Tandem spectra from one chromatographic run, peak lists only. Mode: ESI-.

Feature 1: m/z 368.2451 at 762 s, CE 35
# MAIN PEAKS, 10-100%
84.0087 180.0339 183.0493 224.0757 263.1858 275.9353 296.0956 313.1393 324.0915

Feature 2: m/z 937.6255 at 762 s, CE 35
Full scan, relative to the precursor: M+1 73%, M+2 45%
# MAIN PEAKS, 10-100%
876.5915 892.6219
# OTHER PEAKS, 0-10%
113.9370 136.0744 162.8902 262.0409 450.9794 510.4708 553.0381 602.8394 607.4858 806.1410 854.9766

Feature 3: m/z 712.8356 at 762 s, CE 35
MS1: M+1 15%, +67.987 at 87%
# MAIN PEAKS, 10-100%
111.9531 136.8951 174.9562 203.1226 304.9149 310.8047 372.8991 440.1819 440.8915 552.8645 590.6873 597.4094 615.7358 642.4906

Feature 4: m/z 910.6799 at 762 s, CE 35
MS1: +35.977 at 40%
# MAIN PEAKS, 10-100%
115.8493 119.1483 139.1570 152.8371 162.0876 172.8522 188.2037 207.9363 339.2628 343.8798 384.3470 385.4389 532.5952 578.5509

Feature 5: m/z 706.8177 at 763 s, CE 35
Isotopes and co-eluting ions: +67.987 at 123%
# MAIN PEAKS, 10-100%
169.0410 174.9566 233.8611 304.9146 402.6558 416.3391 420.3751 434.8716 525.0538 529.3699 554.3287 640.2206 650.4934

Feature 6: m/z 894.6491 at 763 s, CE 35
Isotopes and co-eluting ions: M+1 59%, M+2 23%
# MAIN PEAKS, 10-100%
115.8422 131.1560 204.1506 270.9171 302.0741 334.0616 436.0913 445.5135 559.0680 560.9062 631.7005 646.7891

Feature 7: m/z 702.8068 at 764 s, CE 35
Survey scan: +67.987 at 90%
# MAIN PEAKS, 10-100%
111.0863 254.2170 294.8866 304.9134 440.0042 547.2966 561.9191

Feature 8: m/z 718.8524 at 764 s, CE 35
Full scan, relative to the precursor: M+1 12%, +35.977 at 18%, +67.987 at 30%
# MAIN PEAKS, 10-100%
174.9564 242.9437 304.2677 310.9312 326.3778 491.4880 534.5408 615.1729

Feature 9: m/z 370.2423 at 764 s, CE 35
# MAIN PEAKS, 10-100%
68.9952 71.8947 112.9850 145.8363 162.9422 219.9927 249.1021

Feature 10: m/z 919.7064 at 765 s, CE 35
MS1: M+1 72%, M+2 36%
# MAIN PEAKS, 10-100%
741.6046 742.6071 874.7028
# OTHER PEAKS, 0-10%
610.5104

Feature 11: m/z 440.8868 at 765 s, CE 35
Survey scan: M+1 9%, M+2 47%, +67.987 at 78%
# MAIN PEAKS, 10-100%
146.9604 174.9552 304.9125
# OTHER PEAKS, 0-10%
79.9317 93.0700 189.0078 220.0067 271.8227 330.6695 345.6995

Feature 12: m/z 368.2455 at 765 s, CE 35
# MAIN PEAKS, 10-100%
66.9033 165.1007 179.0181 209.2287 224.0759 296.0965 299.8870 324.0923

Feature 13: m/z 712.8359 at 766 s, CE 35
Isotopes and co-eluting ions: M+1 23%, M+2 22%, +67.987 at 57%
# MAIN PEAKS, 10-100%
117.8852 142.1760 169.8431 174.9564 294.7755 304.9146 321.7476 372.9019 440.8895 517.2819

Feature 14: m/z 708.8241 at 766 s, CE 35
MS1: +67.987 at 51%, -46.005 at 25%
# MAIN PEAKS, 10-100%
164.9270 174.9561 300.9019 308.1815 368.8893

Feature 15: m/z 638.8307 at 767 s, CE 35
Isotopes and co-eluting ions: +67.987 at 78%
# MAIN PEAKS, 10-100%
102.9404 112.9849 163.0237 164.1937 174.9550 233.1033 254.2180 280.9532 291.7081 304.9131 313.1664 313.3035 434.8699 445.1502

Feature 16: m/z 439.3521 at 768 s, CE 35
# MAIN PEAKS, 10-100%
166.9234 174.9552 234.9098 307.7166 330.2913

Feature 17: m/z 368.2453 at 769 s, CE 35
# MAIN PEAKS, 10-100%
89.0165 296.0984 297.3156 324.0908

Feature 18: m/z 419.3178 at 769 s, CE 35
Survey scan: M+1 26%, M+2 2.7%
# MAIN PEAKS, 10-100%
89.0239 93.1311 146.9803 174.2095 177.0579 255.9614 331.2635 357.2813

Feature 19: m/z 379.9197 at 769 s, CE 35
# MAIN PEAKS, 10-100%
120.8918 150.1709 171.1592 174.9551 175.9586 181.9972 248.1746 261.9621

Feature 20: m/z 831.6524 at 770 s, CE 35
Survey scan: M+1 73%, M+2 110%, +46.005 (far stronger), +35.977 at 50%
# MAIN PEAKS, 10-100%
123.0827 140.8480 142.0090 177.8319 358.9774 422.1231 491.9876 661.1000 727.2408 741.6017 754.6489

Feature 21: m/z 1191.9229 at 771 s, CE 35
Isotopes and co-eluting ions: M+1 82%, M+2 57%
# MAIN PEAKS, 10-100%
155.9540 174.8125 218.1522 390.2459 447.2753 845.6318 846.7570 1056.8706

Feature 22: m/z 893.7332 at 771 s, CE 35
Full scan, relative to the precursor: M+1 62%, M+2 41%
# MAIN PEAKS, 10-100%
117.0984 117.1032 154.1502 160.8902 209.9198 299.2163 443.2726 512.5688 816.7670

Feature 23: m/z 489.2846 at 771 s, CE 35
# MAIN PEAKS, 10-100%
80.0956 91.8975 366.4459 390.9906 397.7355

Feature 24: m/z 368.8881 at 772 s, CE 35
# MAIN PEAKS, 10-100%
68.0997 96.0463 111.0229 164.9265 174.9556 199.1022

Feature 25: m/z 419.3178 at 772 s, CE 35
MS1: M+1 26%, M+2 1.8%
# MAIN PEAKS, 10-100%
83.8875 89.0239 193.0415 250.8913 305.0704 357.2812

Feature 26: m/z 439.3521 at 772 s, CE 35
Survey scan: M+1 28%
# MAIN PEAKS, 10-100%
91.9572 124.0815 239.7307 324.0501 329.2921 403.3658

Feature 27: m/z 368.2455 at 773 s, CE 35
# MAIN PEAKS, 10-100%
86.9327 91.0866 142.1329 220.0446 224.0765 259.0275 324.0918

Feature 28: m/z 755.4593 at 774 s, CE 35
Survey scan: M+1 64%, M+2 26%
# MAIN PEAKS, 10-100%
99.0495 108.0020 173.7859 201.1093 215.2515 245.2884 246.8713 425.6605 431.7957 577.3585 629.2107 709.4566

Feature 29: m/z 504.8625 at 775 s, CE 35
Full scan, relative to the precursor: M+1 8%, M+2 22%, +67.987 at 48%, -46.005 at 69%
# MAIN PEAKS, 10-100%
116.0255 164.9265 174.9553 232.9131 239.8915 268.8864 342.1522

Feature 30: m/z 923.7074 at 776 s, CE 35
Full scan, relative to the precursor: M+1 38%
# MAIN PEAKS, 10-100%
141.0809 171.0943 200.8889 222.1983 232.2304 241.7980 242.9686 306.3365 408.3524 743.6118 744.6071 745.6055 859.5447 877.7073

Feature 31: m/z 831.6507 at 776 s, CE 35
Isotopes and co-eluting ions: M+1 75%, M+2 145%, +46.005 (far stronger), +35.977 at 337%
# MAIN PEAKS, 10-100%
93.0732 93.9472 173.8176 352.7661 485.4528 545.0726 699.5575 741.6057

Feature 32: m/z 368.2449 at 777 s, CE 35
# MAIN PEAKS, 10-100%
78.0243 103.9559 175.9196 224.0760 324.0911

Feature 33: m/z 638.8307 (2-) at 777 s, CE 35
# MAIN PEAKS, 10-100%
147.2949 147.3038 147.3133 147.3227 147.3308 173.4011 173.4106 174.9551 196.4615 304.9121 383.9072 434.8698 502.8564 1260.8164

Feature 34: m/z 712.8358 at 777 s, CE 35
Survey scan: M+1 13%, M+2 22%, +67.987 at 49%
# MAIN PEAKS, 10-100%
88.0740 122.8649 143.9058 174.9563 238.0414 268.9862 287.1480 304.9145 324.3480 372.9015 440.8901

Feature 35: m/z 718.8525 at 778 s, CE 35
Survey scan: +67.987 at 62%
# MAIN PEAKS, 10-100%
128.8616 139.0741 150.0569 152.9999 174.9562 211.1823 242.9432 276.0974 310.9306 349.8820 378.9182 440.0735 626.1021 672.3591

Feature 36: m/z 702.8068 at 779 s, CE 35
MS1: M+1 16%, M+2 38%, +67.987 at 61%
# MAIN PEAKS, 10-100%
164.9273 174.9561 260.1591 294.8854 304.9134 317.8487 338.7646 430.8604 559.0369 611.3293

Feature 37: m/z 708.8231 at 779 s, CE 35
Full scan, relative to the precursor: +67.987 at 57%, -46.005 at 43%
# MAIN PEAKS, 10-100%
117.8468 121.9535 152.1613 164.9270 174.9563 340.6538 368.8888 585.6205 587.5315 588.8773 646.9977 655.8575

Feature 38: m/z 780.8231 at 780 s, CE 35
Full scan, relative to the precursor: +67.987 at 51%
# MAIN PEAKS, 10-100%
125.0639 128.0876 154.0387 174.9550 221.9819 304.9124 506.3799 685.7056

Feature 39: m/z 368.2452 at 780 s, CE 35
# MAIN PEAKS, 10-100%
75.0729 128.9451 162.8974 176.2137 199.0437 224.0757 226.1109 277.9966 284.7845 296.0959 324.0912

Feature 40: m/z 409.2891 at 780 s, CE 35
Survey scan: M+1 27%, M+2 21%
# MAIN PEAKS, 10-100%
131.9041 147.1094 149.0289 228.0800

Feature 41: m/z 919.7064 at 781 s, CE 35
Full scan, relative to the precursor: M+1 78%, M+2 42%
# MAIN PEAKS, 10-100%
741.6039 742.6071 874.7032
# OTHER PEAKS, 0-10%
610.5084 628.5204

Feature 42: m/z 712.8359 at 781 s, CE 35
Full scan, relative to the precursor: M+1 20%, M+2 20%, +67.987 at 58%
# MAIN PEAKS, 10-100%
112.9857 146.9610 174.9565 188.0084 232.0457 278.7415 304.9148 341.0085 346.1818 372.9020 405.0310 440.0844 520.0733 640.3013

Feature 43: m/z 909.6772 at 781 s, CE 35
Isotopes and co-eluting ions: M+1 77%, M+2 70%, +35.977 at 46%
# MAIN PEAKS, 10-100%
103.9612 117.0029 127.8962 139.0610 266.9745 365.9943 776.6096

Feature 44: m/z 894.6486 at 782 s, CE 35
# MAIN PEAKS, 10-100%
111.8997 145.8989 175.0725 203.8566 229.9145 488.5822 704.4536

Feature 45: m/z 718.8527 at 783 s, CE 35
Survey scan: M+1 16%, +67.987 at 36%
# MAIN PEAKS, 10-100%
139.9632 174.9564 178.0801 242.9439 336.8876 378.9194 399.8321 568.7036 651.3232

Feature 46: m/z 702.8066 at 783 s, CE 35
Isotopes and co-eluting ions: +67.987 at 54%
# MAIN PEAKS, 10-100%
111.0871 112.9856 164.9277 174.9561 194.9622 294.8848 298.2220 304.9149 423.9460 459.0979 463.7854 556.3138

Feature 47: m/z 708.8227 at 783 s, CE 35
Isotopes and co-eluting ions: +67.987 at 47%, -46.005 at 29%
# MAIN PEAKS, 10-100%
90.0280 164.9272 174.9559 246.1084 281.7629 310.9317 320.7357 329.1063 336.9740 349.9579 368.8910 432.4063 457.1833 591.8818

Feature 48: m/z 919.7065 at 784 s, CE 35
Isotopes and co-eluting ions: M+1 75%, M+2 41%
# MAIN PEAKS, 10-100%
741.6035 742.6061 874.7023
# OTHER PEAKS, 0-10%
610.5096

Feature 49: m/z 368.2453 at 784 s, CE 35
# MAIN PEAKS, 10-100%
66.0401 69.0054 69.9326 87.8714 123.0193 224.0757 249.0084 296.0970 324.0916 348.1279

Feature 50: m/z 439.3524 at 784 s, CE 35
# MAIN PEAKS, 10-100%
84.0144 151.0192 166.9233 174.9553 234.9113 291.1238 297.2669 324.3159

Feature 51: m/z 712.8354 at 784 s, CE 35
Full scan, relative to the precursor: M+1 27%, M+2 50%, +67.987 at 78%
# MAIN PEAKS, 10-100%
88.9092 122.8734 157.0753 162.1909 174.9563 229.2124 303.9031 304.9146 339.1367 372.9016 440.8890 485.0015 599.7407 606.1602

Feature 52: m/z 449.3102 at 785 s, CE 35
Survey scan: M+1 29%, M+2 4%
# MAIN PEAKS, 10-100%
78.0456 82.9756 118.1476 174.9266 220.8959 321.8012 325.6847

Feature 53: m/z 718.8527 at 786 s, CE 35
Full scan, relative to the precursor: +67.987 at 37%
# MAIN PEAKS, 10-100%
113.0051 174.9564 184.2375 198.9557 208.2500 242.9433 310.9308 378.9180 482.8298 549.2372 576.8012 599.4298 672.3638

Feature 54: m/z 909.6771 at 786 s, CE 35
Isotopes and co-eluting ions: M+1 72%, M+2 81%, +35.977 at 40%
# MAIN PEAKS, 10-100%
93.8999 93.9675 117.9218 196.0973 228.8607 336.1266 357.0207 357.2562 357.2846 368.7934 405.2245 407.1234 602.2108

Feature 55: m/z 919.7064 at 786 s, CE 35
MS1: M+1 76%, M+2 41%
# MAIN PEAKS, 10-100%
741.6041 742.6066 874.7029
# OTHER PEAKS, 0-10%
610.5096

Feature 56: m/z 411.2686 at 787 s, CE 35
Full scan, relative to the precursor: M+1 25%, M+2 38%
# MAIN PEAKS, 10-100%
78.9183 105.3338 165.4607 173.4073 277.5921 305.4055 342.6221 372.0808

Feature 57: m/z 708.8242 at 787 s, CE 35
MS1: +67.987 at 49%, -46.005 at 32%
# MAIN PEAKS, 10-100%
120.0400 164.9270 174.9563 238.1278 242.9427 300.9021 308.8546 330.4015 368.8898 379.7113 407.8677 576.2507 660.8849 684.3472

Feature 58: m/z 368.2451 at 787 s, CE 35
# MAIN PEAKS, 10-100%
183.0500 199.0444 224.0761 296.0956 323.7715 324.0919 329.3290

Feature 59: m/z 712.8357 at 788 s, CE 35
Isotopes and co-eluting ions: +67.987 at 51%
# MAIN PEAKS, 10-100%
129.0747 146.9613 147.1344 174.9564 304.9141 312.2353 372.9015 440.8884 471.7157 485.5724 525.5520 526.9385 570.3985 649.7430

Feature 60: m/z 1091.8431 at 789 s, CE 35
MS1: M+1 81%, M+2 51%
# MAIN PEAKS, 10-100%
104.0648 126.1570 255.0790 363.0112 583.9359

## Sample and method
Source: Homo sapiens
MS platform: Obitrap ID-X Tribrid
Study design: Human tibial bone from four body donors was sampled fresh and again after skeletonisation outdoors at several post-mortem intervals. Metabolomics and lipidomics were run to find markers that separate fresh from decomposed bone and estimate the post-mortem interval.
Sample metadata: material: tibial bone; decomposition stage: Fresh; method: HILIC, negative ESI, metabolomics; time: 2-10 days (fresh, pre-placement); clinical group: deceased body donor
Project: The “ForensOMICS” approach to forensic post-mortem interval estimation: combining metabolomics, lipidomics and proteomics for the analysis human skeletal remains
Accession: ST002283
